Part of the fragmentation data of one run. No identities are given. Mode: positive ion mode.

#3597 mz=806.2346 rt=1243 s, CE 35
{"mz": [283.119, 333.079, 334.092, 347.214, 348.181, 349.172, 350.307, 369.066, 391.915, 480.115, 481.023, 482.269, 517.019, 584.444, 605.466, 609.266, 614.263, 626.426, 716.257, 717.730, 788.630, 790.705], "abundance": [8, 17, 13, 100, 54, 52, 23, 9, 11, 26, 12, 28, 11, 19, 9, 18, 15, 11, 16, 16, 13, 43]}

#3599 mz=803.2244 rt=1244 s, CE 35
{"mz": [332.212, 347.107, 389.092, 478.970, 491.031, 508.969, 641.145, 670.800, 672.528], "abundance": [18, 100, 20, 14, 5, 7, 5, 5, 3]}

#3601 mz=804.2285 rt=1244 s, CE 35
{"mz": [332.141, 347.083, 348.200, 389.088, 479.150, 491.193, 508.867, 520.980, 641.098, 670.813], "abundance": [13, 100, 2, 13, 14, 6, 7, 2, 10, 4]}

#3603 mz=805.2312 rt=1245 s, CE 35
{"mz": [329.213, 347.069, 348.260, 349.169, 389.182, 390.017, 472.223, 479.918, 481.023, 507.914, 643.264, 666.372, 672.809, 684.254, 716.000, 722.480, 723.786, 730.132, 742.267, 760.138, 787.130, 788.172], "abundance": [37, 60, 100, 32, 17, 35, 17, 25, 14, 22, 35, 12, 14, 45, 23, 41, 31, 24, 61, 22, 92, 21]}

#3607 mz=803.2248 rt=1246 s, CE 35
{"mz": [332.059, 347.044, 389.066, 479.222, 491.219, 508.811, 641.108, 670.773], "abundance": [17, 100, 8, 5, 3, 5, 5, 3]}

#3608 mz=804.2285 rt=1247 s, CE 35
{"mz": [297.120, 347.190, 348.184, 439.185, 476.826, 479.237, 480.211, 509.178, 554.504, 649.203, 659.194, 671.470, 672.948, 673.925, 716.134, 721.062, 729.528, 730.377, 732.730, 739.188, 786.552, 787.236], "abundance": [18, 100, 76, 11, 20, 15, 17, 24, 11, 11, 25, 18, 61, 21, 45, 13, 98, 15, 13, 46, 28, 19]}

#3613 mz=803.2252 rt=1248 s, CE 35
{"mz": [317.136, 331.203, 332.103, 347.096, 389.120, 479.017, 508.961, 641.067, 670.527, 671.127, 729.304], "abundance": [3, 2, 13, 100, 6, 7, 4, 6, 3, 3, 4]}

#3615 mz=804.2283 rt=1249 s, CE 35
{"mz": [332.115, 332.990, 347.096, 348.041, 389.138, 390.205, 461.266, 480.349, 492.222, 510.072, 653.058, 671.955, 672.786, 703.107, 729.607, 730.561, 738.105, 766.755, 780.736, 785.154, 786.406, 787.222], "abundance": [8, 17, 100, 81, 6, 8, 7, 8, 6, 8, 8, 17, 24, 11, 49, 11, 10, 10, 7, 17, 16, 6]}

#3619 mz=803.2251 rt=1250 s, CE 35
{"mz": [316.979, 332.072, 347.141, 389.166, 479.222, 491.276, 508.877, 640.716, 670.874, 672.665, 729.335, 764.450, 772.335], "abundance": [3, 15, 100, 9, 6, 2, 8, 4, 5, 4, 5, 2, 4]}

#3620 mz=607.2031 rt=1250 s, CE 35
{"mz": [227.213, 363.281, 395.188, 575.316, 591.160], "abundance": [2, 14, 100, 3, 2]}

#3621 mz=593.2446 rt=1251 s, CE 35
{"mz": [205.164, 275.216, 344.802, 349.253, 377.782, 380.174, 381.252, 382.440, 418.996, 423.138, 426.428, 445.163, 473.073, 474.264, 532.817, 534.335, 557.913, 560.763, 563.276, 574.320, 575.047, 577.160], "abundance": [29, 17, 18, 36, 34, 15, 100, 22, 23, 20, 21, 36, 24, 20, 20, 21, 59, 20, 15, 23, 64, 16]}

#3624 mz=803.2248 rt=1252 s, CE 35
{"mz": [332.062, 337.230, 347.182, 389.198, 479.149, 491.260, 508.993, 641.096, 658.666, 671.081, 673.220, 680.702, 728.350, 729.222, 737.291, 780.828], "abundance": [12, 2, 100, 13, 8, 3, 5, 4, 2, 3, 4, 3, 5, 4, 11, 2]}

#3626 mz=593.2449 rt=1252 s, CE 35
{"mz": [195.079, 291.280, 349.308, 363.947, 381.352, 382.272, 391.031, 446.312, 454.994, 458.225, 473.495, 474.339, 477.255, 489.175, 520.138, 521.348, 532.915, 554.309, 560.397, 561.394, 575.375, 576.437], "abundance": [11, 9, 7, 23, 100, 11, 8, 17, 19, 7, 26, 19, 7, 14, 14, 10, 33, 15, 12, 27, 37, 8]}

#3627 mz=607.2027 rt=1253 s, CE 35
{"mz": [363.336, 395.289, 575.230], "abundance": [10, 100, 6]}

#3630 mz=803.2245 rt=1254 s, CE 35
{"mz": [332.074, 347.046, 389.113, 478.801, 508.752, 521.113, 581.895, 592.823, 603.466, 641.006, 664.439, 670.246, 672.858, 680.453, 689.504, 727.751, 729.202, 780.438, 784.846, 785.726, 787.272, 788.498], "abundance": [15, 100, 10, 6, 8, 3, 2, 3, 3, 10, 5, 3, 15, 2, 4, 5, 13, 2, 2, 3, 17, 4]}

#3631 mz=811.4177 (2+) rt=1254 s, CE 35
{"mz": [308.289, 666.011, 666.889, 680.052, 681.012, 722.639, 727.720, 736.317, 736.965, 787.772, 788.485, 793.157, 793.960, 994.383, 995.409, 1065.349, 1066.429, 1164.449, 1165.471, 1166.517, 1221.455, 1222.448], "abundance": [5, 31, 8, 100, 16, 27, 9, 85, 98, 9, 20, 13, 6, 5, 5, 14, 9, 29, 22, 7, 15, 15]}

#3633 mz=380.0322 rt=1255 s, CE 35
{"mz": [310.000, 311.204, 311.996], "abundance": [7, 35, 100]}

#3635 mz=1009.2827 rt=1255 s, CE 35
{"mz": [331.960, 339.069, 347.151, 393.990, 455.418, 473.118, 500.843, 551.074, 552.539, 619.098, 648.656, 655.271, 680.448, 689.317, 814.870, 828.414, 845.952, 846.955, 871.083, 962.657, 978.088, 992.310], "abundance": [10, 53, 100, 10, 8, 11, 21, 9, 9, 12, 10, 16, 19, 9, 11, 16, 31, 72, 28, 22, 10, 10]}

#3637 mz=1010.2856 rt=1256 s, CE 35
{"mz": [347.242, 348.238, 390.096, 472.542, 500.991, 565.259, 601.722, 666.168, 684.809, 694.247, 773.906, 781.219, 782.718, 827.758, 832.402, 854.629, 966.132, 968.539, 991.708, 992.713, 993.349], "abundance": [53, 100, 33, 9, 15, 47, 43, 34, 23, 9, 9, 11, 14, 14, 17, 73, 67, 21, 17, 17, 20]}

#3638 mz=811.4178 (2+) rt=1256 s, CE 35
{"mz": [308.182, 666.085, 666.940, 671.349, 679.733, 680.509, 722.550, 723.448, 727.500, 736.539, 737.440, 787.807, 788.483, 793.069, 994.383, 1065.408, 1066.442, 1164.423, 1165.406, 1166.359, 1221.483, 1222.521], "abundance": [3, 23, 4, 3, 41, 42, 17, 4, 5, 100, 14, 4, 11, 6, 5, 10, 5, 20, 13, 4, 8, 7]}

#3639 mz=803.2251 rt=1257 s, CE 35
{"mz": [332.095, 347.074, 389.114, 474.202, 479.107, 508.799, 641.168, 670.882, 672.778, 680.405, 681.564, 718.896, 729.175, 729.925, 730.645, 736.448, 737.329, 760.694, 770.905, 780.568, 782.875, 783.721], "abundance": [14, 100, 9, 4, 6, 6, 4, 4, 16, 4, 4, 4, 15, 5, 10, 10, 12, 9, 13, 6, 8, 13]}

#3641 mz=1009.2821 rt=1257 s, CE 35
{"mz": [310.162, 332.056, 339.128, 347.282, 359.118, 367.340, 389.194, 491.109, 500.850, 509.183, 564.992, 590.529, 652.490, 680.523, 800.295, 828.851, 846.600, 958.027, 965.518, 973.342, 987.813, 990.140], "abundance": [8, 12, 24, 100, 6, 8, 5, 6, 18, 20, 9, 8, 15, 8, 8, 9, 9, 17, 10, 7, 15, 6]}

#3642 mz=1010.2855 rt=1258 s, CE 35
{"mz": [322.242, 332.060, 445.374, 490.155, 500.730, 519.001, 523.628, 585.256, 598.040, 643.515, 660.942, 679.502, 691.334, 749.615, 848.343, 891.072, 923.866, 938.584, 964.186, 966.408, 971.222, 992.594], "abundance": [6, 10, 8, 8, 9, 5, 40, 34, 7, 6, 5, 6, 6, 8, 12, 100, 64, 4, 28, 11, 23, 11]}

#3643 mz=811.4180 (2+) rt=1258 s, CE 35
{"mz": [666.021, 666.860, 671.284, 680.049, 680.917, 722.672, 723.506, 727.945, 736.603, 737.426, 788.086, 793.172, 793.957, 994.365, 995.457, 1065.391, 1066.423, 1164.438, 1165.424, 1166.496, 1221.425, 1222.479], "abundance": [23, 5, 3, 63, 16, 19, 3, 10, 100, 17, 16, 5, 4, 4, 4, 9, 7, 18, 12, 4, 10, 8]}

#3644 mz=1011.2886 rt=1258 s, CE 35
{"mz": [474.664, 491.071, 670.322, 755.249, 784.233, 802.356, 803.751, 819.535, 822.558, 861.102, 879.406, 880.619, 893.483, 929.618, 949.952, 954.776, 965.503, 978.052, 979.209, 981.213, 985.120, 992.820], "abundance": [47, 29, 21, 36, 19, 35, 31, 14, 15, 20, 15, 41, 16, 13, 40, 72, 21, 100, 18, 37, 27, 14]}

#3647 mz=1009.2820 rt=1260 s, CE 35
{"mz": [287.898, 304.140, 317.185, 332.132, 339.234, 347.270, 388.668, 389.282, 500.981, 540.624, 597.065, 712.268, 760.056, 763.950, 765.642, 829.006, 847.169, 955.099, 960.426, 968.257, 973.230, 986.616], "abundance": [15, 7, 5, 21, 27, 100, 6, 13, 16, 6, 22, 7, 7, 8, 7, 11, 36, 10, 7, 32, 14, 40]}

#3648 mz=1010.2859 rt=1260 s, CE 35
{"mz": [316.130, 333.281, 339.089, 390.358, 439.179, 662.310, 773.329, 800.479, 815.560, 856.083, 875.395, 879.455, 920.003, 924.104, 925.325, 936.743, 951.863, 973.981, 976.579, 978.378, 982.146, 992.363], "abundance": [27, 22, 24, 13, 25, 54, 13, 33, 20, 13, 12, 27, 18, 14, 57, 34, 21, 14, 24, 13, 16, 100]}

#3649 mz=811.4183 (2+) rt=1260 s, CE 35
{"mz": [308.168, 665.718, 666.449, 680.054, 680.936, 722.618, 723.536, 727.684, 736.578, 737.461, 788.046, 788.773, 793.588, 994.361, 995.562, 1065.434, 1066.494, 1164.417, 1165.453, 1166.589, 1221.436, 1222.472], "abundance": [3, 8, 16, 66, 10, 17, 4, 5, 100, 18, 13, 3, 5, 5, 3, 9, 7, 19, 16, 4, 9, 7]}

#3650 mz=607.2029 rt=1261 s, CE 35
{"mz": [265.269, 363.255, 395.228, 575.264], "abundance": [4, 10, 100, 2]}

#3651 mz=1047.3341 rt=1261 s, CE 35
{"mz": [341.787, 464.445, 533.913, 570.190, 585.356, 624.311, 646.664, 733.632, 745.432, 761.724, 783.529, 788.402, 829.600, 843.653, 864.312, 877.592, 904.650, 954.719, 968.861, 1001.938, 1003.832, 1021.446], "abundance": [30, 36, 26, 24, 27, 42, 47, 47, 23, 35, 33, 100, 25, 28, 23, 30, 33, 37, 45, 55, 63, 41]}

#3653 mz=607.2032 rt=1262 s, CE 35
{"mz": [265.221, 363.267, 395.231, 575.217], "abundance": [2, 7, 100, 3]}

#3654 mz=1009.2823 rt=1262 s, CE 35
{"mz": [317.079, 331.918, 339.332, 347.090, 428.327, 500.733, 608.683, 610.306, 653.035, 684.266, 684.891, 802.459, 845.082, 885.936, 917.305, 933.458, 953.643, 965.311, 978.336, 980.142, 982.579, 986.106], "abundance": [44, 39, 36, 90, 37, 94, 28, 27, 27, 26, 47, 45, 60, 54, 26, 29, 79, 31, 100, 49, 68, 31]}

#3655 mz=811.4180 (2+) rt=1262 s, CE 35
{"mz": [308.267, 665.793, 666.534, 680.058, 680.892, 722.338, 723.025, 727.645, 736.601, 737.437, 787.772, 788.570, 793.310, 794.033, 994.367, 1065.413, 1066.445, 1164.458, 1165.501, 1166.530, 1221.496, 1222.529], "abundance": [3, 12, 15, 61, 13, 8, 11, 6, 100, 16, 8, 10, 4, 3, 4, 10, 6, 18, 14, 4, 11, 9]}

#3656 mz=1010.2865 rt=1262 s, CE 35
{"mz": [332.154, 339.027, 340.415, 403.062, 483.104, 539.212, 620.484, 662.168, 671.307, 684.850, 706.633, 724.454, 734.633, 784.223, 818.106, 828.074, 835.327, 847.145, 848.010, 869.638, 888.114, 975.245], "abundance": [11, 12, 6, 23, 15, 8, 29, 16, 16, 17, 22, 10, 10, 23, 32, 38, 56, 12, 14, 15, 7, 100]}

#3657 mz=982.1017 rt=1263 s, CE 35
{"mz": [533.402, 646.082, 673.661, 684.885, 685.775, 686.598, 724.177, 734.898, 769.758, 809.361, 827.705, 828.550, 876.340, 877.722, 878.773, 928.727, 946.020, 948.794, 954.471, 956.376, 961.472, 963.646], "abundance": [45, 83, 47, 35, 56, 38, 52, 61, 37, 44, 45, 61, 41, 100, 36, 57, 85, 68, 43, 72, 70, 37]}

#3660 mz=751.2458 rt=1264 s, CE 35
{"mz": [229.159, 291.223, 311.035, 315.264, 323.176, 325.111, 333.323, 335.240, 341.142, 347.182, 353.164, 365.123, 377.236, 389.192, 401.234, 417.177, 419.092, 505.047, 523.115, 541.090, 559.056, 706.449], "abundance": [10, 16, 68, 15, 83, 86, 12, 32, 14, 19, 16, 20, 11, 11, 29, 11, 9, 29, 29, 38, 100, 9]}

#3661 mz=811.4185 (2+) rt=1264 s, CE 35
{"mz": [308.263, 665.788, 666.545, 680.009, 680.961, 722.349, 723.025, 727.738, 736.235, 736.963, 788.070, 789.079, 793.398, 994.357, 995.388, 1065.438, 1066.467, 1164.431, 1165.496, 1166.487, 1221.469, 1222.469], "abundance": [5, 20, 23, 95, 21, 15, 19, 10, 74, 100, 29, 5, 11, 7, 5, 14, 8, 28, 22, 7, 16, 16]}

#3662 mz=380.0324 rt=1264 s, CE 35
{"mz": [309.990, 310.989, 311.967], "abundance": [8, 26, 100]}

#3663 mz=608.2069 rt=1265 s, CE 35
{"mz": [201.144, 348.336, 363.157, 364.145, 381.298, 395.196, 396.258, 397.221, 593.222], "abundance": [4, 2, 9, 3, 5, 100, 29, 3, 6]}

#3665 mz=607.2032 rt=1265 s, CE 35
{"mz": [195.167, 265.220, 363.201, 395.180, 396.233, 575.317], "abundance": [2, 2, 12, 100, 2, 4]}

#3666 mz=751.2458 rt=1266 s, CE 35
{"mz": [259.245, 291.159, 311.150, 323.081, 325.254, 333.110, 335.085, 340.853, 347.305, 365.173, 373.088, 383.232, 401.167, 417.124, 419.104, 504.983, 523.117, 541.259, 559.154, 674.840, 707.227, 715.321], "abundance": [10, 13, 46, 84, 42, 10, 14, 10, 17, 10, 11, 10, 14, 11, 17, 14, 29, 27, 100, 11, 14, 10]}

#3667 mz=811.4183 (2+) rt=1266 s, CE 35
{"mz": [666.072, 666.951, 680.090, 681.050, 722.647, 723.493, 727.592, 736.571, 737.405, 787.759, 788.482, 793.145, 794.005, 994.391, 1065.424, 1066.424, 1164.467, 1165.499, 1166.469, 1221.403, 1222.506, 1223.568], "abundance": [25, 5, 72, 9, 17, 4, 6, 100, 16, 7, 14, 5, 6, 4, 10, 7, 20, 14, 5, 9, 8, 3]}

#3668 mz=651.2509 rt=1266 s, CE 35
{"mz": [213.068, 233.976, 326.403, 341.087, 366.759, 381.083, 399.280, 428.882, 439.091, 457.324, 475.147, 488.953, 494.346, 520.267, 552.894, 561.495, 565.071, 575.301, 601.047, 607.142, 619.145, 633.478], "abundance": [9, 20, 7, 5, 30, 14, 14, 18, 26, 67, 21, 7, 46, 15, 4, 11, 10, 14, 5, 43, 100, 40]}

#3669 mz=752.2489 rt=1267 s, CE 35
{"mz": [292.119, 303.824, 310.825, 312.280, 322.815, 324.081, 326.238, 348.383, 371.226, 401.153, 402.137, 496.053, 524.093, 541.598, 542.239, 560.123, 576.193, 590.285, 630.506, 670.434, 715.003, 733.869], "abundance": [28, 20, 31, 45, 62, 62, 67, 32, 31, 53, 25, 21, 21, 31, 22, 100, 41, 29, 23, 25, 29, 33]}

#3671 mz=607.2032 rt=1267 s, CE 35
{"mz": [363.211, 395.232, 575.225], "abundance": [11, 100, 4]}

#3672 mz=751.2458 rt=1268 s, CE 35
{"mz": [311.235, 323.111, 325.154, 335.097, 347.240, 359.143, 373.060, 377.112, 401.224, 416.987, 419.088, 455.196, 505.042, 523.098, 540.947, 559.115, 571.094, 588.466, 654.169, 677.094, 723.626, 733.139], "abundance": [41, 84, 60, 17, 15, 10, 16, 12, 19, 10, 22, 16, 20, 22, 26, 100, 15, 11, 9, 8, 8, 11]}

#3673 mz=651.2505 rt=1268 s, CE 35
{"mz": [229.044, 290.716, 331.936, 383.089, 385.373, 399.284, 407.217, 425.104, 436.153, 439.429, 443.130, 457.214, 475.313, 489.208, 497.150, 537.144, 575.134, 579.392, 607.098, 619.162, 632.401, 633.275], "abundance": [8, 11, 14, 9, 8, 81, 12, 24, 19, 11, 20, 95, 9, 25, 15, 13, 17, 26, 9, 100, 17, 29]}

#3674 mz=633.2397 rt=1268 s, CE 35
{"mz": [191.144, 204.827, 209.214, 261.130, 335.148, 337.194, 387.437, 415.042, 439.379, 442.841, 453.190, 456.203, 477.215, 495.999, 562.152, 568.879, 577.171, 583.135, 587.135, 595.373, 597.259, 601.213], "abundance": [7, 2, 100, 3, 4, 3, 5, 5, 9, 5, 2, 3, 2, 3, 2, 7, 4, 2, 2, 5, 3, 4]}

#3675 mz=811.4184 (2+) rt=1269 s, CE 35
{"mz": [665.801, 666.491, 680.050, 680.919, 722.364, 723.029, 727.705, 736.224, 736.841, 737.547, 788.113, 788.900, 793.127, 793.897, 994.392, 1065.385, 1066.465, 1164.447, 1165.468, 1166.446, 1221.482, 1222.450], "abundance": [15, 26, 100, 22, 12, 24, 8, 69, 86, 25, 24, 8, 9, 9, 7, 13, 9, 29, 24, 8, 13, 14]}

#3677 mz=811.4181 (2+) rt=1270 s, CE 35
{"mz": [308.149, 665.729, 666.454, 680.032, 680.992, 722.631, 723.332, 727.667, 736.567, 737.464, 788.064, 789.018, 792.773, 793.560, 994.348, 1065.362, 1066.366, 1164.479, 1165.467, 1166.417, 1221.425, 1222.442], "abundance": [4, 11, 18, 71, 12, 18, 3, 6, 100, 14, 15, 5, 3, 8, 5, 9, 5, 20, 16, 6, 11, 10]}

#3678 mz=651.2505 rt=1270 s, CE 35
{"mz": [267.041, 382.134, 413.218, 425.137, 431.166, 439.218, 443.383, 447.070, 457.226, 484.983, 489.465, 541.091, 569.082, 585.183, 601.275, 604.161, 607.330, 619.090, 622.563, 623.435, 633.362, 636.278], "abundance": [9, 7, 9, 22, 8, 6, 16, 8, 100, 6, 15, 9, 6, 7, 23, 6, 15, 96, 10, 6, 25, 37]}

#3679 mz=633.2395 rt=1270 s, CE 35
{"mz": [191.172, 209.194, 224.999, 267.903, 286.130, 288.154, 340.269, 341.195, 423.234, 434.520, 457.334, 476.326, 493.233, 498.901, 544.733, 548.328, 579.247, 592.777, 598.300, 601.014, 614.589, 615.338], "abundance": [11, 100, 6, 11, 8, 7, 8, 9, 17, 7, 13, 13, 9, 17, 65, 11, 11, 14, 17, 9, 29, 19]}

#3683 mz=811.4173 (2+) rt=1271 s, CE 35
{"mz": [308.200, 665.796, 666.476, 680.064, 680.935, 722.337, 723.029, 727.726, 736.529, 737.366, 788.095, 792.787, 793.547, 994.388, 995.418, 1065.396, 1066.439, 1164.437, 1165.433, 1166.456, 1221.476, 1222.488], "abundance": [4, 12, 14, 64, 8, 9, 12, 6, 100, 13, 15, 3, 7, 5, 3, 9, 5, 20, 15, 5, 11, 7]}

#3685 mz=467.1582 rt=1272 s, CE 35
{"mz": [159.206, 163.037, 174.221, 189.199, 197.142, 207.105, 223.862, 225.210, 285.100, 286.317, 305.167, 325.200, 337.399, 346.212, 378.175, 395.195, 401.986, 423.065, 448.191, 449.331, 451.492, 457.861], "abundance": [9, 8, 8, 24, 9, 100, 14, 9, 10, 12, 14, 13, 10, 13, 10, 9, 8, 10, 14, 34, 23, 43]}

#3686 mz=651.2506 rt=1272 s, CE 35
{"mz": [311.891, 327.234, 344.291, 404.148, 413.392, 422.318, 425.306, 443.052, 444.946, 457.294, 479.467, 520.439, 522.394, 591.274, 597.112, 601.227, 602.267, 606.258, 615.182, 619.175, 633.222, 635.206], "abundance": [23, 9, 8, 12, 15, 14, 14, 12, 10, 100, 9, 20, 16, 8, 9, 41, 9, 12, 11, 57, 54, 31]}

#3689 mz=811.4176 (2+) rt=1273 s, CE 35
{"mz": [308.248, 666.164, 666.976, 680.073, 681.038, 722.282, 722.980, 727.644, 736.594, 737.528, 788.216, 788.894, 793.114, 793.957, 994.380, 995.411, 1065.406, 1066.424, 1164.476, 1165.571, 1221.444, 1222.451], "abundance": [4, 24, 6, 80, 13, 12, 12, 9, 100, 22, 20, 5, 8, 5, 5, 4, 10, 6, 20, 19, 10, 10]}

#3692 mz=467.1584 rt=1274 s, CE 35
{"mz": [171.078, 189.220, 207.093, 224.986, 253.033, 303.195, 327.011, 329.177, 345.191, 360.880, 365.200, 409.331, 410.663, 419.935, 421.181, 422.252, 429.808, 432.133, 436.282, 437.237, 444.268, 451.122], "abundance": [10, 19, 100, 30, 22, 18, 13, 8, 30, 17, 19, 12, 15, 24, 10, 25, 18, 8, 18, 20, 17, 17]}

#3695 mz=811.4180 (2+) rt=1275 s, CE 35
{"mz": [665.989, 666.912, 671.503, 680.033, 680.938, 722.257, 723.040, 727.686, 736.247, 737.010, 788.104, 788.965, 793.416, 994.385, 995.448, 1065.345, 1066.376, 1164.421, 1165.456, 1166.488, 1221.490, 1222.458], "abundance": [24, 6, 6, 92, 22, 9, 18, 9, 58, 100, 27, 5, 13, 6, 5, 11, 10, 21, 20, 9, 13, 13]}

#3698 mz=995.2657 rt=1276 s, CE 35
{"mz": [333.165, 338.993, 347.410, 577.305, 692.092, 732.411, 798.204, 819.430, 826.278, 832.841, 847.468, 864.021, 886.876, 897.243, 916.938, 921.919, 962.623, 963.349, 967.037, 970.839, 977.315], "abundance": [14, 6, 12, 7, 12, 7, 12, 10, 4, 12, 5, 8, 12, 13, 14, 35, 100, 3, 32, 3, 10]}

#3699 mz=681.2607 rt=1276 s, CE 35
{"mz": [373.195, 374.342, 383.085, 384.206, 394.324, 450.947, 495.176, 519.516, 533.470, 563.523, 576.554, 591.187, 604.662, 618.459, 619.573, 620.736, 629.063, 634.783, 647.750, 663.087, 664.486, 666.813], "abundance": [17, 15, 13, 13, 20, 14, 17, 18, 22, 15, 27, 22, 13, 33, 87, 14, 23, 26, 19, 21, 33, 100]}

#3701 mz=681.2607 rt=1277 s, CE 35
{"mz": [412.928, 413.660, 465.244, 485.938, 495.335, 503.854, 526.191, 532.213, 535.050, 535.861, 565.328, 617.599, 619.494, 623.433, 628.810, 629.436, 635.309, 646.031, 651.814, 659.753, 666.864, 667.621], "abundance": [17, 12, 17, 21, 18, 34, 21, 17, 28, 12, 20, 12, 27, 22, 25, 16, 18, 20, 17, 28, 100, 45]}

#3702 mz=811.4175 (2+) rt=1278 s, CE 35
{"mz": [666.092, 666.877, 680.185, 681.338, 722.683, 723.514, 727.669, 728.379, 736.635, 737.488, 788.386, 793.180, 794.068, 994.469, 995.416, 1065.370, 1066.533, 1164.381, 1165.411, 1166.357, 1221.538, 1222.501], "abundance": [27, 4, 85, 3, 20, 4, 3, 4, 100, 20, 23, 6, 8, 3, 3, 9, 7, 16, 15, 5, 7, 10]}

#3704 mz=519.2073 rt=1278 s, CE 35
{"mz": [229.260, 251.066, 280.305, 307.246, 325.317, 339.170, 343.299, 344.128, 381.849, 406.066, 414.928, 421.164, 438.297, 456.660, 465.132, 474.388, 476.243, 480.375, 483.284, 501.154, 502.708, 505.121], "abundance": [5, 9, 9, 27, 10, 10, 100, 56, 7, 8, 11, 7, 9, 8, 9, 7, 5, 13, 15, 73, 38, 6]}

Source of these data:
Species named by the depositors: Spinacia oleracea
Acquired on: LTQ-FT (Thermo Fisher Scientific)
Sample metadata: organism: Spinacia oleracea; tissue: leaf; treatment: UV cut film; cultivar: Nihon
